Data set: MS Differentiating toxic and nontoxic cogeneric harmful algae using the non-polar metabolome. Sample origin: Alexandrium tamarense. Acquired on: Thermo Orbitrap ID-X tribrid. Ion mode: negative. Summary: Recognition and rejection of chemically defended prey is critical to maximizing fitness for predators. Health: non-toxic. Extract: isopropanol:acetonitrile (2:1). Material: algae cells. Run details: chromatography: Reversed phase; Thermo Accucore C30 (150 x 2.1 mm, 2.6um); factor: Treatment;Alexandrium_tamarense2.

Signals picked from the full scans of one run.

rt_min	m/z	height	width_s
3.91	825.531	2.0e5	5
3.92	870.610	1.2e6	5
3.92	481.427	3.6e5	4
3.92	521.459	3.2e5	4
3.92	736.493	2.8e5	4
3.92	679.588	1.9e5	4
3.92	819.451	1.7e5	3
3.92	647.598	1.6e5	2
3.93	671.510	6.5e5	6
3.93	587.487	5.8e5	3
3.93	638.500	4.8e5	3
3.93	893.575	4.5e5	4
3.93	623.562	3.9e5	10
3.93	635.562	3.7e5	9
3.93	622.460	3.0e5	5
3.93	1276.938	2.6e5	3
3.93	746.467	2.0e5	3
3.94	746.498	1.1e6	5
3.94	969.508	4.6e5	7
3.94	1203.954	3.2e5	3
3.94	1615.129	2.8e5	3
3.94	669.450	2.6e5	9
3.94	1043.561	2.4e5	5
3.94	1416.059	2.0e5	3
3.94	469.402	1.9e5	4
3.95	772.558	7.7e5	4
3.95	1433.001	4.6e5	3
3.95	674.476	4.5e5	5
3.95	871.558	3.8e5	4
3.95	1624.115	2.2e5	3
3.95	1560.028	1.8e5	3
3.96	851.508	1.8e5	4
3.97	996.658	8.2e5	4
3.97	1632.071	6.0e5	4
3.97	862.627	2.9e5	5
3.97	1459.017	2.3e5	3
3.98	1040.902	6.2e5	4
3.98	745.541	5.9e5	4
3.98	883.519	5.4e5	5
3.98	597.452	3.5e5	5
3.98	693.604	2.5e5	9
3.98	705.531	1.9e5	8
3.98	697.526	1.8e5	8
3.99	1066.917	6.2e5	4
3.99	651.484	5.8e5	5
3.99	1239.972	4.3e5	3
3.99	970.509	2.7e5	5
3.99	231.932	2.4e5	6
3.99	621.546	2.4e5	10
3.99	786.529	2.2e5	4
3.99	682.477	2.1e5	4
3.99	173.436	2.1e5	4
3.99	459.409	9.2e5	3
3.99	158.975	9.1e5	3
3.99	712.492	7.9e5	4
3.99	771.518	4.9e5	4
3.99	807.793	3.5e5	3
3.99	565.520	3.2e5	9
3.99	293.176	3.1e5	5
3.99	1567.093	2.5e5	3
3.99	750.553	2.3e5	3
3.99	635.537	2.1e5	4
4.00	725.481	1.1e6	3
4.00	717.495	8.5e5	4
4.00	383.353	8.3e5	4
4.00	790.561	8.0e5	4
4.00	501.396	7.4e5	4
4.00	583.414	4.1e5	3
4.00	1055.921	3.7e5	3
4.00	1105.914	3.0e5	3
4.00	700.516	2.7e5	4
4.00	864.546	2.4e5	4
4.00	981.487	2.3e5	4
4.00	679.527	2.1e5	7
4.00	724.484	2.0e5	4
4.00	815.641	1.8e5	6
4.00	825.538	1.7e5	5
4.00	665.572	1.7e5	6
4.00	661.577	1.6e5	4
4.01	835.569	1.1e6	5
4.01	1173.714	7.8e5	4
4.01	648.453	7.1e5	3
4.01	637.577	4.9e5	4
4.01	681.473	3.9e5	4
4.01	911.482	3.7e5	3
4.01	700.492	3.6e5	4
4.01	535.474	3.3e5	5
4.01	721.635	2.4e5	5
4.01	605.551	2.3e5	8
4.01	1079.898	1.9e5	4
4.01	593.515	1.8e5	4
4.01	698.468	1.8e5	3
4.01	817.562	1.7e5	3
4.01	509.459	1.7e5	8
4.01	949.570	1.6e5	3
4.02	607.567	7.0e5	4
4.02	668.493	6.1e5	3
4.02	655.515	5.1e5	4
4.02	1080.933	5.1e5	3
4.02	699.465	4.8e5	4
4.02	495.443	4.0e5	5
4.02	715.500	3.5e5	4
4.02	649.577	3.2e5	6
4.02	912.582	3.2e5	3
4.02	705.542	2.6e5	3
4.02	655.458	2.3e5	3
4.02	677.572	1.6e5	4
4.03	816.576	1.0e6	4
4.03	1025.254	3.7e5	4
4.03	889.577	1.7e5	4
4.03	849.620	1.6e5	6
4.05	1595.119	3.9e5	5
4.06	1684.113	3.9e5	3
4.06	1451.016	2.2e5	4
4.07	797.516	8.6e5	6
4.07	1030.523	4.1e5	6
4.07	1616.113	3.7e5	4
4.08	861.502	1.1e6	7
4.08	1593.111	7.1e5	6
4.08	1610.018	2.0e5	4
4.08	787.191	1.8e5	3
4.08	734.504	1.8e5	8
4.08	799.914	1.7e5	4
4.09	798.573	5.5e5	4
4.09	1155.929	2.9e5	3
4.10	675.484	8.9e5	6
4.10	619.567	6.1e5	8
4.10	521.459	4.3e5	4
4.10	925.621	3.7e5	4
4.10	967.508	2.9e5	4
4.10	465.432	2.7e5	10
4.10	551.533	2.1e5	3
4.10	901.621	2.0e5	5
4.10	679.588	2.0e5	17
4.10	495.454	5.9e5	5
4.10	195.811	3.7e5	7
4.10	1015.530	3.7e5	4
4.10	663.593	3.2e5	25
4.10	623.562	3.1e5	14
4.10	907.590	2.4e5	3
4.10	649.484	2.2e5	3
4.10	1480.006	2.2e5	4
4.10	637.541	1.8e5	5
4.10	882.559	1.8e5	4
4.10	691.588	1.7e5	4
4.11	197.808	4.3e5	7
4.11	827.547	4.0e5	4
4.11	745.526	3.5e5	5
4.11	1213.903	3.2e5	3
4.11	873.537	3.2e5	4
4.11	649.577	3.1e5	13
4.11	1531.087	3.1e5	3
4.11	735.509	2.3e5	4
4.11	653.500	2.1e5	6
4.11	199.805	2.1e5	7
4.11	1614.051	2.0e5	2
4.11	551.469	1.9e5	3
4.11	661.469	1.9e5	4
4.11	935.555	1.7e5	5
4.12	971.503	3.6e5	4
4.12	553.428	3.4e5	4
4.12	721.461	3.1e5	5
4.12	638.581	2.5e5	17
4.12	577.520	1.7e5	6
4.13	516.428	3.9e5	4
4.13	723.662	3.0e5	5
4.13	345.104	2.1e5	18
4.14	1034.525	1.1e6	4
4.14	751.496	3.6e5	4
4.14	707.489	2.6e5	5
4.14	760.522	2.4e5	8
4.14	1509.030	2.3e5	3
4.14	633.582	2.0e5	4
4.14	1060.595	1.9e5	4
4.14	271.171	1.9e5	4
4.14	700.516	1.8e5	3
4.14	551.542	1.6e5	19
4.15	702.531	8.8e5	4
4.15	647.508	8.1e5	8
4.15	637.577	5.1e5	19
4.15	1571.054	4.8e5	4
4.15	817.657	2.3e5	4
4.15	1009.555	2.3e5	4
4.15	664.516	2.1e5	9
4.16	889.549	5.3e5	5
4.16	890.525	5.0e5	5
4.16	776.532	3.7e5	5
4.16	1597.071	3.7e5	3
4.16	1600.079	3.5e5	3
4.16	887.518	3.2e5	6
4.16	622.460	2.5e5	5
4.16	845.467	2.1e5	6
4.17	858.610	6.9e5	4
4.17	825.546	5.7e5	5
4.17	762.508	3.9e5	6
4.17	812.509	2.9e5	4
4.17	600.499	2.0e5	7
4.18	788.524	1.1e6	5
4.18	936.515	1.7e5	4
4.20	847.558	8.6e5	5
4.21	932.647	1.1e6	4
4.21	662.476	4.9e5	4
4.21	816.576	4.4e5	6
4.21	870.592	3.2e5	4
4.22	838.569	6.8e5	4
4.22	699.462	2.2e5	7
4.22	673.449	2.1e5	5
4.22	758.519	1.9e5	3
4.22	734.467	5.4e5	4
4.22	657.473	4.2e5	4
4.22	771.519	4.0e5	4
4.22	743.532	3.4e5	4
4.22	651.593	3.3e5	15
4.22	700.484	3.1e5	4
4.22	601.468	2.5e5	3
4.22	849.585	2.3e5	4
4.22	637.479	1.8e5	7
4.22	1465.099	1.8e5	2
4.22	373.010	1.7e5	12
4.23	535.474	5.7e5	7
4.23	621.582	5.3e5	9
4.23	495.443	5.1e5	7
4.23	1015.529	4.4e5	5
4.23	767.532	4.0e5	6
4.23	758.579	3.6e5	6
4.23	608.570	2.8e5	19
4.23	479.448	2.8e5	17
4.23	779.605	2.8e5	4
4.23	977.493	2.4e5	4
4.23	969.524	2.1e5	6
4.23	1103.906	1.9e5	2
4.23	646.486	1.8e5	2
4.23	1050.520	1.6e5	3
4.24	917.544	6.2e5	4
4.24	649.468	2.4e5	4
4.24	815.641	2.0e5	7
4.24	593.515	1.9e5	9
4.24	1189.902	1.8e5	5
4.25	832.616	9.3e5	4
4.25	945.577	8.6e5	4
4.25	623.536	7.3e5	5
4.25	631.458	3.7e5	3
4.25	465.432	3.1e5	6
4.25	846.610	2.9e5	6
4.25	495.454	2.7e5	4
4.25	425.400	2.4e5	7
4.25	992.540	1.8e5	4
4.25	901.621	1.8e5	5
4.26	550.530	9.1e5	7
4.26	697.460	6.4e5	4
4.26	674.468	5.1e5	6
4.26	841.599	3.6e5	4
4.26	911.520	3.1e5	4
4.26	760.513	3.1e5	6
4.26	891.615	2.7e5	5
4.26	828.621	2.4e5	4
4.26	789.511	2.3e5	4
4.26	574.476	1.9e5	5
4.26	536.478	1.8e5	6
4.26	1294.953	1.6e5	3
4.27	787.514	8.6e5	4
4.27	563.540	6.1e5	6
4.27	999.534	5.6e5	8
4.27	821.467	4.2e5	5
4.27	1251.943	1.8e5	3
4.27	1550.086	1.7e5	3
4.28	593.551	9.7e5	6
4.28	656.493	4.5e5	5
4.28	383.353	3.8e5	8
4.28	760.522	3.8e5	4
4.28	1065.635	2.5e5	4
4.28	949.620	2.5e5	4
4.28	633.582	2.3e5	10
4.28	1043.561	1.7e5	3
4.29	627.484	4.3e5	4
4.29	1287.733	2.7e5	6
4.29	933.539	2.1e5	10
4.29	1057.577	2.0e5	5
4.29	691.661	1.8e5	16
4.29	1397.974	1.7e5	5
4.30	677.499	3.4e5	6
4.30	1057.534	3.3e5	4
4.30	806.543	3.0e5	4
4.30	1121.334	2.9e5	4
4.30	565.556	2.8e5	5
4.30	1192.922	2.2e5	3
4.30	665.609	1.8e5	9
4.30	575.431	1.7e5	6
4.31	1423.054	5.5e5	3
4.31	1333.001	5.0e5	3
4.31	299.099	4.1e5	19
4.31	227.181	2.3e5	6
4.31	1623.159	2.0e5	3
4.32	927.636	4.8e5	6
4.32	173.436	2.1e5	6
4.32	1480.076	1.9e5	2
4.32	719.620	1.8e5	15
4.33	738.496	1.0e6	4
4.33	1342.026	7.5e5	3
4.33	830.592	5.4e5	5
4.33	1272.016	4.9e5	2
4.33	1465.970	3.1e5	61
4.33	197.808	3.1e5	4
4.33	721.635	2.9e5	5
4.33	195.811	2.5e5	4
4.33	806.484	1.8e5	3
4.33	231.932	1.8e5	5
4.34	823.558	6.0e5	5
4.34	600.499	5.2e5	4
4.34	714.508	3.7e5	4
4.34	467.448	3.4e5	9
4.34	951.636	3.4e5	6
4.34	199.805	1.8e5	4
4.34	702.531	5.6e5	4
4.34	481.463	3.2e5	5
4.34	1010.558	2.6e5	4
4.34	521.470	2.3e5	5
4.34	483.454	2.2e5	4
4.34	1419.997	2.2e5	2
4.34	714.532	2.0e5	3
4.34	636.476	1.9e5	4
4.34	777.589	1.6e5	6
4.35	677.609	6.5e5	25
4.35	1241.934	4.3e5	4
4.35	170.833	4.2e5	3
4.35	853.563	3.5e5	3
4.35	549.490	3.2e5	10
4.35	632.456	2.6e5	5
4.35	273.187	2.5e5	4
4.35	1009.555	2.5e5	4
4.35	714.494	2.3e5	7
4.35	872.626	2.1e5	4
4.35	168.836	2.1e5	3
4.35	703.516	2.0e5	6
4.35	633.460	1.8e5	4
4.35	172.830	1.8e5	5
4.36	749.473	4.4e5	4
4.36	509.459	3.2e5	21
4.36	1498.006	2.2e5	3
4.36	651.531	1.7e5	3
4.37	871.482	1.0e6	4
4.37	743.532	1.0e6	5
4.37	255.233	5.2e5	5
4.37	774.495	2.3e5	4
4.37	732.563	2.0e5	4
4.37	1239.918	1.6e5	3
4.38	611.453	3.2e5	5
4.38	705.531	2.5e5	5
4.39	553.494	7.3e5	4
4.39	1260.016	2.9e5	5
4.39	614.499	2.8e5	5
4.39	843.615	2.1e5	8
4.39	1011.498	1.7e5	5
4.40	844.595	9.6e5	3
4.40	793.514	5.1e5	3
4.40	981.487	2.5e5	5
4.40	537.490	1.9e5	6
4.40	808.579	1.7e5	3
4.41	772.522	5.9e5	4
4.41	721.503	3.9e5	6
4.41	1074.871	2.4e5	3
4.42	728.547	5.1e5	4
4.42	713.492	4.3e5	8
4.42	1354.999	3.1e5	4
4.42	1347.013	2.2e5	3
4.42	607.458	1.9e5	5
4.42	734.499	1.7e5	3
4.43	1118.934	8.6e5	6
4.43	650.468	8.2e5	4
4.43	997.519	5.1e5	4
4.43	1099.664	4.5e5	4
4.43	367.264	2.3e5	6
4.43	659.505	2.2e5	4
4.43	639.078	1.8e5	5
4.43	629.981	1.8e5	4
4.43	1184.997	1.7e5	6
4.44	660.501	9.8e5	5
4.44	1185.994	8.4e5	3
4.44	642.490	3.1e5	8
4.44	815.506	1.7e5	5
4.45	1141.972	4.4e5	3
4.45	1437.066	2.8e5	3
4.45	636.277	2.1e5	3
4.45	664.597	1.7e5	30
4.45	677.547	6.6e5	8
4.45	552.465	5.1e5	4
4.45	1286.032	4.1e5	5
4.45	689.547	3.8e5	5
4.45	594.554	3.7e5	8
4.45	915.546	3.3e5	6
4.45	654.503	2.0e5	5
4.46	746.488	3.6e5	5
4.46	947.554	3.5e5	4
4.46	688.425	3.5e5	3
4.46	1268.058	2.2e5	4
4.47	1213.984	9.0e5	3
4.47	873.459	5.6e5	3
4.47	706.436	1.9e5	4
4.47	731.522	1.8e5	8
4.47	1039.596	1.8e5	2
